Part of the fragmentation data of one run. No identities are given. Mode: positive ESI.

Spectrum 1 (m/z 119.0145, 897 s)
76.9341[0.57]
85.0090[0.41]
86.9480[0.37]
87.0065[0.39]
92.9647[0.35]
97.0301[0.27]
98.0054[0.13]
98.9471[0.27]
108.0158[0.93]
110.9660[0.59]
113.9631[0.22]
116.0157[0.34]
116.9697[0.23]
119.0153[1.00]

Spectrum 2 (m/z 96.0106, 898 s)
77.9994[0.12]
82.9986[0.04]
86.0094[0.12]
87.0056[1.00]
87.0322[0.03]
89.9397[0.02]
90.9496[0.07]
93.0218[0.02]
96.0106[0.51]

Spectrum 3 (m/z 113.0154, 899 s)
79.0000[0.06]
82.9813[0.08]
84.0174[0.06]
87.0039[0.06]
88.0063[0.53]
88.0890[0.05]
88.9541[0.16]
89.0033[0.09]
90.9493[1.00]
92.9478[0.08]
93.0231[0.27]
94.0090[0.06]
97.0105[0.84]
98.0098[0.85]
99.0237[0.21]
100.9447[0.48]
102.9542[0.05]
103.0114[0.07]
106.0134[0.37]
106.9620[0.04]
107.0138[0.36]
108.9583[0.18]
109.0190[0.12]

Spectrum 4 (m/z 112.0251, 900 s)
78.0006[0.12]
81.9406[0.03]
82.9998[0.03]
87.0055[1.00]
88.0064[0.07]
90.9488[0.12]
96.0107[0.40]
97.0110[0.17]
98.0078[0.05]
99.0143[0.14]
99.9483[0.15]
100.9445[0.05]
105.0166[0.03]
106.0149[0.07]
108.9592[0.03]
109.9439[0.02]
112.0289[0.04]

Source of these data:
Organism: Mus musculus
MS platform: maXis
Study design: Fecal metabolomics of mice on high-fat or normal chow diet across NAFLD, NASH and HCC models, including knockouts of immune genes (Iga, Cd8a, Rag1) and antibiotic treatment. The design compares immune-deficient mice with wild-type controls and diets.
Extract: ethanol-water (9:1)
Material: feces
Method: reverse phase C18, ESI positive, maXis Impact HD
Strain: FVB
Antibiotics: none
Treatment: high-fat diet
Time: 5 months
Health: NASH driven HCC, TGFbrko
Dataset: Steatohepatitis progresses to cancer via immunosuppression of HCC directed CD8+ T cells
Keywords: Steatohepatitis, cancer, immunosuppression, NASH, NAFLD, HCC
